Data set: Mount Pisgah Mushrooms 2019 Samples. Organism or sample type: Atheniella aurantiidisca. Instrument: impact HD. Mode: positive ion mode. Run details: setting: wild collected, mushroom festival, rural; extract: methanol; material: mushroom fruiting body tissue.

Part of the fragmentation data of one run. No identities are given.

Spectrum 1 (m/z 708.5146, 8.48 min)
377.310:2 383.132:2 433.305:5 439.200:11 440.200:3 495.263:78 496.265:26 497.269:6 551.327:93 552.330:42 553.334:7 554.341:1 597.494:1 607.391:100 608.395:43 609.398:10 610.399:2 663.455:83 664.459:49 665.461:9 666.467:1 708.516:2

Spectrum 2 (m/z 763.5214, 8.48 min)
97.046:4 101.042:100 102.046:6 102.099:4 104.077:7 146.958:3 163.986:8 263.220:2 439.215:3 498.378:7 499.385:3 575.499:19 576.504:6 577.509:3 599.501:2 621.485:6 623.502:4 629.456:4 760.489:15 760.619:15 761.495:8 761.618:21

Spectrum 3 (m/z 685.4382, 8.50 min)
685.438:100

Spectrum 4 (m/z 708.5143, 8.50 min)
383.130:3 439.197:14 440.201:4 495.263:78 496.267:28 497.271:6 551.327:99 552.331:36 553.336:7 607.391:100 608.394:46 609.398:9 610.398:2 663.455:78 664.457:39 665.460:9 666.462:1 708.516:3

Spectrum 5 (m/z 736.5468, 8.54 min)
74.064:65 120.940:43 162.954:13 163.986:77 459.183:31 461.201:52 495.266:24 496.260:21 551.324:42 575.509:100 576.502:51 597.486:58 598.489:37 599.502:26 607.391:42 663.461:24 664.457:15 695.463:54 733.423:20 733.571:43 733.655:14 734.584:16

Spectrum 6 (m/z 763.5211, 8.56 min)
101.041:100 104.078:12 120.938:10 121.074:6 146.958:6 163.986:23 184.052:10 439.216:6 498.384:14 575.504:39 576.505:12 583.467:6 599.511:12 621.483:15 623.497:8 629.457:23 630.458:8 760.489:52 760.610:42 761.500:23 761.623:44 761.691:10

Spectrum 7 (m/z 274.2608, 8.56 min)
88.044:6 102.061:6 106.057:9 230.124:8 254.232:4 256.250:15 272.135:5 272.191:6 274.260:100

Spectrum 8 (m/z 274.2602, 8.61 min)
70.031:6 85.069:4 88.044:5 102.062:4 105.042:7 106.057:10 117.042:7 205.079:4 230.127:4 254.233:11 256.248:24 274.259:100

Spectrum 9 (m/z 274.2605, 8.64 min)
88.045:5 102.061:10 105.038:4 106.059:8 177.069:4 233.113:4 254.234:8 256.246:13 274.259:100

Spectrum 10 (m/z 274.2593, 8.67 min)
88.044:12 106.058:7 117.039:8 230.125:6 230.229:4 254.230:4 256.252:8 274.260:100

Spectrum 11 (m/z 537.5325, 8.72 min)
256.245:2 281.281:16 282.266:100 283.269:21 284.275:3 299.292:28 300.297:5 535.290:1 535.329:1 537.531:3

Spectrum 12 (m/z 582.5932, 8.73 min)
137.031:2 148.010:2 184.869:2 184.957:3 235.115:2 254.232:2 277.122:2 281.283:28 282.266:100 283.270:33 295.993:2 299.293:50 300.296:9 301.301:3 347.173:3 365.146:2 537.531:22 538.527:11 541.438:2 579.342:3

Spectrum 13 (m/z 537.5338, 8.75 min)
115.046:1 181.062:1 183.040:1 184.962:2 235.113:2 256.249:1 262.242:2 281.281:23 282.266:100 283.269:16 284.277:1 291.105:1 299.294:23 300.294:5 499.267:1 534.340:1 535.320:3 535.364:1 537.532:3

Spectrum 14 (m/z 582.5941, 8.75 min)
122.069:2 123.017:2 158.092:2 176.048:3 209.059:3 235.118:3 281.124:2 281.281:25 282.233:3 282.267:100 283.270:25 299.293:43 300.296:10 365.206:2 537.538:10 538.534:6 579.282:2 579.310:2 579.398:2

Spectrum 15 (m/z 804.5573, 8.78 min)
86.067:12 109.074:9 146.958:100 147.960:5 164.971:5 359.137:5 465.239:6 575.503:6 599.503:27 600.510:18 621.487:88 622.489:44 623.493:8 717.449:8 733.657:10 745.480:64 746.486:35 747.488:7 749.601:6 801.576:5 801.644:9 804.555:85

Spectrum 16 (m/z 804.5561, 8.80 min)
86.064:7 146.958:92 359.133:5 443.247:6 465.232:12 599.506:31 600.510:11 621.483:68 622.421:5 622.486:44 623.495:13 717.448:10 733.659:8 745.483:51 746.486:28 747.494:7 759.515:4 761.424:4 763.431:11 802.538:6 802.612:5 804.555:100

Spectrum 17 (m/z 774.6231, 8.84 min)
209.057:1 321.172:11 322.180:1 323.186:3 339.184:10 340.188:2 437.206:1 639.400:2 640.397:1 641.507:2 706.634:100 707.640:42 708.639:9 709.638:1 728.617:2 729.628:2 739.434:5 740.432:2 771.591:2 772.596:2 772.643:1 774.618:2

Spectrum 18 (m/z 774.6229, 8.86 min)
146.959:1 215.125:2 321.170:10 322.171:2 323.189:4 339.183:18 340.189:3 341.202:1 639.402:3 640.402:2 706.633:100 707.637:48 708.639:13 709.649:2 728.613:4 729.623:2 739.430:3 771.622:2 771.686:2 772.593:1 772.657:1 774.626:2

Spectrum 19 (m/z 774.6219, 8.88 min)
101.044:1 178.988:1 184.053:1 321.170:12 322.176:2 323.186:5 339.181:13 340.183:3 341.194:1 639.402:3 706.633:100 707.636:44 708.640:15 709.639:1 719.444:1 728.615:3 729.616:3 739.427:3 740.438:1 771.513:1 771.609:3 772.596:1

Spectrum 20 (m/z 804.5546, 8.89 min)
146.957:76 164.972:6 247.078:7 359.135:6 461.196:6 465.235:5 599.503:27 600.502:16 601.512:6 621.483:89 622.484:24 623.495:11 717.445:9 732.652:5 733.657:11 745.482:77 746.484:28 801.532:5 801.642:6 802.635:5 802.689:5 804.557:100

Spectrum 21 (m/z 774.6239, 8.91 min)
321.171:9 322.173:3 323.191:4 339.182:15 340.184:4 341.197:1 639.401:2 706.634:100 707.637:47 708.644:10 709.649:2 728.616:3 729.621:1 739.430:2 772.621:1

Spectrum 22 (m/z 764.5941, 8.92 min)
80.916:8 101.040:9 146.957:4 163.987:5 498.377:4 499.385:6 576.518:2 583.459:3 584.472:3 599.499:3 621.485:3 622.488:2 629.458:2 706.631:100 707.639:45 708.643:11 719.465:5 761.499:5 761.615:19 762.508:3 762.611:7 762.690:3

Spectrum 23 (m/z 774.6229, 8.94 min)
321.173:9 322.172:2 323.188:2 339.183:12 340.184:3 639.399:2 640.411:1 641.418:1 706.635:100 707.637:53 708.641:13 709.650:2 728.615:5 729.621:2 739.428:2 740.439:1 771.644:2 772.604:1

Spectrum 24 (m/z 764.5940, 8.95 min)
80.916:6 82.913:4 101.041:5 120.939:3 163.987:6 498.374:3 499.379:4 575.496:3 576.502:3 599.496:6 621.485:3 629.451:3 706.633:100 707.637:43 708.470:2 708.643:13 760.604:2 761.494:5 761.619:24 761.697:2 762.509:5 762.618:7

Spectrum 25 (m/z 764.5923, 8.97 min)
80.917:9 82.912:5 101.042:13 120.940:2 146.958:3 163.985:7 236.133:2 481.370:2 498.372:6 499.383:6 575.503:3 576.500:3 599.504:3 621.500:3 706.635:100 707.641:47 708.643:15 760.607:4 761.497:4 761.617:17 762.503:5 762.614:8

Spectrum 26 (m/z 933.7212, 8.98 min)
191.016:2 252.947:4 335.210:15 336.214:4 653.472:10 654.470:5 655.482:3 706.634:11 707.465:3 707.632:4 708.649:3 793.605:2 804.547:3 805.541:2 930.745:3 931.502:2 931.620:3 931.713:9 933.720:100

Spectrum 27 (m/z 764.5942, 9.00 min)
80.915:6 101.041:7 146.958:2 163.985:9 498.373:6 499.381:4 575.495:2 576.499:4 583.464:2 599.495:2 621.485:2 622.488:4 623.500:2 706.634:100 707.636:53 708.640:12 719.460:2 760.620:2 761.502:5 761.619:16 762.504:4 762.620:5

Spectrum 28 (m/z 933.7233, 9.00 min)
95.057:2 184.962:3 252.950:2 335.209:16 336.220:5 621.482:2 651.461:2 653.478:7 654.477:2 706.635:7 707.638:4 745.511:2 804.555:4 805.562:2 885.592:2 929.759:2 930.695:2 931.721:8 933.722:100

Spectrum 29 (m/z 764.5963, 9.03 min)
80.915:7 101.041:7 120.939:3 146.957:3 163.985:11 498.380:3 499.380:3 575.507:4 576.504:5 583.470:3 599.492:3 621.482:4 630.469:3 706.635:100 707.640:42 708.641:9 719.471:3 720.460:3 761.490:8 761.613:19 762.503:6 762.620:6

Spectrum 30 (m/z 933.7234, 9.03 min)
146.957:2 248.975:2 252.948:3 331.179:2 335.208:12 336.213:2 599.506:2 621.485:2 653.478:11 654.479:4 655.482:2 706.634:11 707.630:6 708.638:2 764.587:2 804.560:3 805.569:3 929.715:2 929.759:3 930.685:3 931.710:9 933.722:100

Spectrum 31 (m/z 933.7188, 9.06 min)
274.273:2 333.189:2 335.207:9 336.216:2 583.477:2 601.514:2 621.484:5 653.478:9 654.490:3 655.482:3 706.631:14 707.635:6 708.635:2 739.432:3 740.430:2 804.561:8 805.569:4 929.766:3 930.711:4 930.779:3 931.705:19 933.721:100

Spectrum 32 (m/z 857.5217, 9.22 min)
184.052:4 226.935:2 264.997:2 283.005:100 284.010:5 285.012:3 301.018:1 415.216:1 575.503:17 576.504:7 577.514:2 597.483:6 598.490:3 599.503:1 601.522:1 615.502:1 717.452:1 740.430:2 786.507:1 857.519:24

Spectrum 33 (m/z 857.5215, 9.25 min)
158.942:2 184.053:14 200.930:2 226.934:7 264.996:2 283.005:100 284.008:8 285.010:3 415.218:2 575.502:20 576.504:7 577.511:3 597.482:5 598.489:3 599.501:3 615.506:2 745.485:2 786.501:3 787.509:2 804.556:3 805.557:2 857.516:22

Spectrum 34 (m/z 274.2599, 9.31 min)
70.031:4 71.052:1 88.045:12 102.062:4 106.058:10 107.057:2 117.042:1 212.222:2 230.122:2 230.232:4 254.230:6 256.248:23 257.254:2 274.260:100

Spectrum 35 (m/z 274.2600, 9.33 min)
95.054:5 104.080:3 106.057:5 117.045:3 133.058:3 143.948:3 205.868:3 212.219:3 214.932:3 218.091:3 230.123:3 230.228:3 254.235:5 255.235:3 256.252:16 257.253:4 274.260:100

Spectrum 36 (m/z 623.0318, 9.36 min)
289.930:5 331.942:9 351.950:5 393.963:16 413.969:10 415.964:11 455.983:13 475.989:17 477.986:27 540.003:75 541.005:6 558.016:23 623.032:100

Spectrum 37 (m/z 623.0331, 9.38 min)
289.928:5 331.944:10 351.949:6 393.964:20 413.974:11 415.965:11 455.983:15 457.977:6 475.989:17 477.984:33 540.004:94 541.007:10 558.016:30 623.033:100

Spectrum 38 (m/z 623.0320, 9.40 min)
289.930:4 291.926:5 331.944:10 351.951:7 393.962:14 413.970:8 415.966:11 455.984:11 457.978:5 475.990:18 477.986:30 540.005:82 541.008:10 558.014:25 623.032:100

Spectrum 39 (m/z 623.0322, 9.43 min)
290.915:4 331.944:11 351.952:6 353.948:6 393.964:17 413.971:13 415.966:11 455.983:14 457.978:5 475.992:20 477.985:36 540.004:79 541.004:8 558.014:23 623.031:100

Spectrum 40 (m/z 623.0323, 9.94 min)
289.933:6 291.925:4 331.943:10 333.938:4 351.949:5 353.948:5 393.962:15 413.969:11 415.966:13 455.983:16 457.979:6 475.989:20 477.985:33 540.003:90 541.005:10 558.016:33 623.032:100

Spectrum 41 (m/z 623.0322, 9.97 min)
289.931:8 331.944:12 351.951:8 393.963:18 413.970:13 415.966:11 455.984:17 457.977:5 475.989:20 477.986:33 478.986:5 540.004:84 541.007:8 558.015:31 623.031:100

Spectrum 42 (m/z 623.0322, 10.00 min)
289.931:5 290.917:5 331.943:11 333.939:4 351.951:8 353.945:5 373.955:5 393.962:20 395.960:4 413.971:10 415.967:13 455.981:17 457.977:5 475.989:18 477.986:35 540.003:83 541.006:9 558.014:30 623.032:100

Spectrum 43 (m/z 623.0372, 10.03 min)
269.925:4 289.934:5 331.946:9 351.954:5 393.967:16 413.975:12 415.969:12 455.985:13 457.982:4 475.994:14 477.990:27 540.009:80 541.010:10 558.020:23 623.038:100
